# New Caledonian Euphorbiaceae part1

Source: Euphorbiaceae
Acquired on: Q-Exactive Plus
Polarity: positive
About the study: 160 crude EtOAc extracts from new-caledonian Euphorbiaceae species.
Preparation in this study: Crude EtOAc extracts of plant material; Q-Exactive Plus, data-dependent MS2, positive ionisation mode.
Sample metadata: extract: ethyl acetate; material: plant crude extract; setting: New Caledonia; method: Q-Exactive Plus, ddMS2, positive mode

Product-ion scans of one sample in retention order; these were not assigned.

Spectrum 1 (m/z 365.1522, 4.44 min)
```text
121.1012=53,
176.0703=83,
188.0704=256,
189.0739=65,
202.0862=51,
216.1019=109,
228.1017=66,
266.1172=568,
267.1205=215,
268.1236=54,
308.1642=999,
309.1675=507,
310.1705=141,
346.1382=178,
347.1413=83,
365.1520=301
```

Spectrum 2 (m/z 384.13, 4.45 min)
```text
176.0704=47,
188.0701=62,
202.0860=203,
216.1014=62,
228.1016=46,
266.1171=173,
268.1324=79,
308.1640=999,
309.1671=144,
326.1746=331,
327.1782=55,
330.1458=303,
331.1484=46,
348.1567=228
```

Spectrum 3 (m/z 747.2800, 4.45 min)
```text
202.0862=88,
266.1163=50,
268.1324=42,
308.1641=999,
309.1673=316,
326.1746=872,
327.1780=243,
330.1459=629,
331.1490=196,
348.1565=685,
349.1602=193,
384.1331=310,
385.1367=129,
386.1307=231
```

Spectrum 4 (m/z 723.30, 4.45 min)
```text
266.1174=51,
308.1644=356,
309.1683=49,
344.1406=82,
362.1516=999,
363.1553=111
```

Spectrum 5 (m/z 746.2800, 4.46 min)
```text
202.0862=85,
266.1168=47,
308.1644=999,
309.1677=190,
326.1749=845,
327.1781=195,
330.1462=645,
331.1493=141,
348.1569=598,
349.1598=153,
384.1337=432,
385.1367=117,
386.1304=108
```

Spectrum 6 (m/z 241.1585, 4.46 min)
```text
55.0549=21,
69.0704=27,
81.0705=19,
83.0859=28,
95.0860=61,
121.0649=67,
133.1010=13,
135.0803=36,
147.0804=237,
148.0837=21,
159.0803=63,
161.0959=41,
171.0804=293,
172.0838=35,
173.0959=31,
185.0960=133,
186.1005=22,
198.1045=21,
199.1116=158,
200.1154=16,
208.8834=20,
212.1199=39,
213.1272=31,
226.1351=40,
241.1586=999
```

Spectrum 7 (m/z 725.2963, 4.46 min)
```text
266.1182=139,
308.1640=700,
309.1686=222,
344.1407=87,
345.1448=43,
362.1516=999,
363.1552=420,
364.1487=871,
365.1522=88
```

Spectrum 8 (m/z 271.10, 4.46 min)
```text
95.0857=28,
147.0803=52,
159.0802=23,
171.0802=33,
173.0958=65,
185.0959=67,
197.0959=57,
211.1118=44,
212.0829=102,
213.1272=25,
215.1062=100,
227.1062=71,
228.0777=75,
243.1013=548,
244.1048=65,
253.1587=37,
256.0716=22,
271.0960=999
```

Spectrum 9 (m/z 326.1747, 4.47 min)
```text
74.0606=50,
109.1013=448,
176.0703=75,
188.0704=121,
200.0704=999,
201.0739=83,
202.0858=108,
266.1172=103,
268.1326=43,
281.0804=142,
299.0912=182,
308.1641=193,
326.1747=139
```

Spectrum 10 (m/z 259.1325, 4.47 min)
```text
59.0498=41,
121.0649=45,
147.0803=59,
159.0803=73,
161.0958=45,
171.0802=348,
173.0959=168,
185.0959=43,
198.1038=59,
199.0752=170,
199.1113=80,
201.0906=82,
203.0701=64,
213.1271=999,
214.1305=134,
215.1428=58,
217.0857=111,
223.1113=50,
241.1220=408,
241.1576=47,
242.1256=57,
259.1325=209
```

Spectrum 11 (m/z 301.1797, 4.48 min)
```text
55.0549=641,
81.0703=116,
83.0860=564,
95.0859=195,
107.0860=143,
109.1014=198,
111.0443=999,
119.0857=102,
121.0650=689,
121.1012=120,
133.1011=112,
135.0803=115,
145.1011=179,
147.0804=406,
157.1013=105,
159.0805=192,
159.1164=107,
161.0961=671,
171.0804=190,
173.0960=419,
175.1117=225,
185.0961=374,
187.1119=198,
189.0907=119,
191.1068=549,
191.1421=136,
199.1118=196,
213.1282=194,
227.1067=141,
255.1016=303,
255.1740=143,
255.2101=146,
273.1127=174,
283.1688=119,
286.0831=421,
301.1794=828
```

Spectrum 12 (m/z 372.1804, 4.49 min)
```text
121.1014=48,
162.0549=348,
174.0548=113,
252.1019=107,
294.1487=358,
295.1518=51,
312.1593=999,
313.1629=152
```

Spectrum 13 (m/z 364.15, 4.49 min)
```text
121.1014=42,
176.0708=63,
188.0707=170,
189.0739=49,
202.0863=47,
216.1013=68,
228.1012=52,
266.1176=484,
267.1210=189,
308.1646=999,
309.1678=427,
310.1708=87,
345.1447=44,
346.1385=181,
364.1493=568
```

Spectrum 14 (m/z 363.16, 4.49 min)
```text
121.1017=40,
176.0704=69,
188.0707=210,
216.1020=72,
228.1020=49,
266.1176=496,
267.1212=104,
308.1647=999,
309.1680=290,
344.1414=127,
345.1449=41,
346.1385=53,
363.1552=176
```

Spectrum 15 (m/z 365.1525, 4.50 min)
```text
121.1013=52,
176.0707=72,
188.0706=248,
189.0740=62,
202.0862=42,
216.1022=100,
228.1019=56,
266.1175=524,
267.1208=205,
268.1235=48,
308.1646=999,
309.1678=512,
310.1709=135,
346.1385=176,
347.1414=92,
365.1526=300
```

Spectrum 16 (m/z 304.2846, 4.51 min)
```text
56.0502=420,
57.0706=652,
58.0658=427,
60.0451=69,
71.0862=562,
74.0606=682,
85.1017=300,
86.0605=129,
88.0762=64,
118.0864=118,
122.0814=999,
256.2629=97,
304.2845=260
```

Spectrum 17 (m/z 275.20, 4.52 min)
```text
55.0549=170,
67.0549=273,
69.0705=253,
71.0861=298,
79.0548=250,
81.0704=346,
83.0860=188,
91.0545=324,
93.0703=303,
95.0859=341,
99.0807=221,
105.0701=538,
107.0495=272,
107.0858=283,
109.1013=115,
119.0857=455,
121.0648=229,
121.1015=150,
131.0855=281,
133.1012=648,
145.1011=260,
147.1166=450,
149.0964=123,
151.1116=131,
159.1167=436,
161.0959=301,
161.1320=212,
163.1121=212,
173.1323=169,
175.1115=129,
177.1273=172,
201.1276=164,
229.1223=123,
229.1958=128,
257.1893=249,
275.2006=999
```

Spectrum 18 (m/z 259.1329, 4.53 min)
```text
121.0648=41,
159.0802=65,
171.0803=336,
172.0846=46,
173.0960=160,
198.1035=69,
199.0753=196,
199.1114=90,
201.0909=90,
203.0705=74,
213.1273=999,
214.1309=111,
215.1427=67,
217.0856=117,
223.1116=57,
225.8861=45,
241.1222=459,
242.1260=71,
259.1327=194
```

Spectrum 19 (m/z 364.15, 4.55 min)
```text
121.1014=47,
176.0706=75,
188.0704=200,
189.0738=43,
216.1018=73,
228.1019=56,
266.1172=421,
267.1205=173,
308.1642=999,
309.1674=414,
310.1703=79,
345.1447=51,
346.1384=179,
364.1489=606
```

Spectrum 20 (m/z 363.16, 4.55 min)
```text
121.1013=44,
176.0704=65,
188.0704=210,
216.1016=83,
228.1016=50,
266.1172=489,
267.1204=100,
308.1642=999,
309.1675=301,
326.1745=44,
344.1408=128,
345.1439=47,
346.1384=51,
363.1548=179
```

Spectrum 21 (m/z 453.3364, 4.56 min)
```text
81.0703=368,
83.0496=148,
93.0702=290,
95.0858=559,
105.0701=377,
107.0858=642,
109.1013=476,
111.0808=126,
114.0917=146,
119.0856=654,
121.1013=536,
123.1169=240,
131.0858=158,
133.1011=495,
135.1168=284,
145.1009=399,
147.1168=302,
149.1322=245,
159.1168=443,
161.1322=328,
163.1476=244,
173.1323=314,
175.1480=447,
177.1635=196,
187.1480=480,
189.1635=743,
191.1793=141,
199.1477=184,
201.1637=999,
203.1791=252,
213.1641=303,
215.1792=310,
217.1587=152,
217.1947=129,
219.1738=274,
407.3312=230
```

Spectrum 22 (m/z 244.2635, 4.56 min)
```text
57.0705=437,
62.0607=745,
71.0861=325,
85.1016=178,
244.2632=999
```

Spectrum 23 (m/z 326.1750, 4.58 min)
```text
67.0548=49,
74.0605=180,
109.1014=477,
176.0706=87,
188.0703=44,
200.0704=999,
201.0739=77,
308.1648=47,
326.1747=223
```

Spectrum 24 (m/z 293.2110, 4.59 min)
```text
55.0549=137,
67.0548=151,
69.0704=97,
71.0861=142,
79.0546=114,
81.0339=73,
81.0703=201,
83.0859=119,
91.0545=89,
93.0702=168,
95.0494=690,
95.0858=212,
97.1014=78,
99.0806=91,
105.0702=78,
107.0492=69,
107.0857=142,
109.0650=79,
109.1013=117,
119.0854=108,
121.1013=117,
123.0803=79,
125.0961=71,
133.1011=109,
137.0959=88,
145.1013=97,
147.1166=78,
149.0961=153,
151.1115=999,
159.1167=73,
163.1114=252,
177.1272=119,
223.1331=85,
252.1015=151,
275.2007=88,
293.2104=105
```

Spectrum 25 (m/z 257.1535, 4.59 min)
```text
69.0704=54,
121.0649=84,
147.0803=136,
159.0803=208,
171.0803=110,
173.0959=999,
174.0993=99,
187.1115=43,
215.0712=52,
215.1063=131,
229.1584=192
```

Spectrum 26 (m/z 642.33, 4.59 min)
```text
162.0547=80,
174.0549=47,
188.0704=46,
202.0862=53,
252.1017=129,
254.1173=44,
294.1486=999,
295.1519=315,
312.1591=323,
313.1624=109
```

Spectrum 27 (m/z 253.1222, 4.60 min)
```text
182.0811=62,
207.1168=76,
210.0762=67,
211.1113=83,
220.0883=47,
225.1272=257,
235.1115=245,
238.0985=999,
239.1019=120,
253.1223=681
```

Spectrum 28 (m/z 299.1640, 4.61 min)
```text
111.0806=337,
175.0755=55,
185.0957=69,
197.0961=136,
199.0755=45,
201.0909=42,
210.1036=59,
211.0759=58,
211.1107=62,
221.1326=62,
224.1192=46,
225.0912=93,
225.1271=67,
229.0858=999,
230.0892=99,
239.1079=60,
239.1429=617,
240.1474=75,
249.1280=42,
255.1015=44,
267.1377=541,
268.1405=56,
299.1642=46
```

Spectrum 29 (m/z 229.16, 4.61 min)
```text
69.0704=88,
83.0861=41,
95.0858=47,
109.1013=42,
121.0648=118,
135.0806=60,
147.0803=152,
159.0803=317,
161.0962=41,
173.0960=999,
174.0994=86,
187.1117=79,
199.0749=112,
229.1586=334
```

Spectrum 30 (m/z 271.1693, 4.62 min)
```text
57.0706=13,
58.0657=15,
69.0705=28,
83.0496=54,
95.0858=25,
97.0651=128,
100.0761=29,
104.0708=21,
119.0491=28,
119.0857=25,
143.0854=18,
145.1011=102,
147.0805=15,
155.0855=26,
157.1011=19,
159.0804=110,
169.1010=265,
170.1044=26,
171.1169=33,
173.0961=34,
183.1172=37,
185.0957=49,
197.0959=22,
197.1323=31,
211.1116=47,
211.1478=60,
213.1269=50,
215.1068=18,
225.1271=22,
225.1635=24,
235.1483=24,
243.1012=24,
253.1222=20,
253.1579=24,
256.0730=15,
271.1690=999
```

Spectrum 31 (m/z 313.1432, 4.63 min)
```text
238.0983=113,
253.1220=999,
254.1252=125,
269.1169=112,
270.1210=58,
281.1168=403,
282.1238=249,
283.0959=82,
298.1195=384,
299.1227=53,
313.1396=61
```

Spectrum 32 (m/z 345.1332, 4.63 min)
```text
201.1274=41,
211.1114=76,
215.0706=50,
215.1058=65,
229.1222=185,
239.1064=999,
240.1098=145,
257.1168=267,
267.1012=320,
268.1055=54,
285.1117=337,
286.1165=45,
299.1268=122
```

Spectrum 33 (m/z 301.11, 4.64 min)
```text
185.0960=72,
227.1066=198,
229.1223=62,
255.1015=999,
256.1048=127,
273.1120=603,
274.1154=80
```

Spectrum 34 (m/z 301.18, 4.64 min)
```text
185.0961=61,
227.1066=205,
229.1222=65,
255.1015=999,
256.1049=139,
273.1120=659,
274.1154=87
```

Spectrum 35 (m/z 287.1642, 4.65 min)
```text
55.0549=251,
57.0705=63,
69.0704=103,
79.0548=66,
81.0703=120,
83.0496=150,
88.0760=148,
95.0860=73,
101.0600=272,
106.0864=198,
119.0858=90,
121.0649=425,
133.1010=61,
135.0804=119,
159.0804=212,
159.1171=80,
161.0957=105,
171.0801=255,
172.0875=51,
173.0960=400,
185.0960=922,
186.1013=135,
187.1116=999,
188.1148=89,
199.1116=226,
213.0910=93,
225.1274=133,
227.1072=258,
227.1427=464,
228.1466=61,
231.1016=149,
241.1579=88,
251.1432=150,
258.1208=115,
269.1536=181,
287.1644=392
```

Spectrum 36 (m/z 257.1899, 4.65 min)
```text
55.0549=117,
57.0706=70,
69.0705=185,
83.0860=128,
97.1015=157,
121.0649=287,
135.0804=63,
147.0803=309,
149.0959=42,
159.0804=279,
161.0960=508,
162.0993=49,
173.0960=999,
174.0992=103,
175.1115=177,
187.1116=393,
188.1154=42,
201.1273=286,
215.1071=54,
215.1427=70,
239.1065=104,
257.1897=165
```

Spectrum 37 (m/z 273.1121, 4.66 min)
```text
227.1066=199,
229.1224=64,
255.1015=999,
256.1049=119,
273.1120=568
```

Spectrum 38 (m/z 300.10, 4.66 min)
```text
227.1064=155,
229.1221=63,
241.0856=51,
255.1013=999,
267.1013=54,
273.1118=639
```

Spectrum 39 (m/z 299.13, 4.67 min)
```text
239.1064=219,
241.0856=228,
255.1012=481,
256.1078=149,
267.1014=999,
268.1074=323,
283.0961=183,
284.1034=339,
299.1266=170
```

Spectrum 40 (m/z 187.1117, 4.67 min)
```text
55.9351=37,
79.0547=38,
88.0219=32,
105.9350=33,
117.0701=17,
121.0649=20,
128.9507=20,
131.0855=116,
141.0697=26,
144.0930=18,
145.0648=67,
145.1012=22,
146.0725=31,
154.0774=20,
158.0725=225,
159.0804=412,
159.1166=141,
160.0835=34,
163.9403=27,
169.1012=49,
172.0881=300,
173.0923=27,
187.1116=999
```
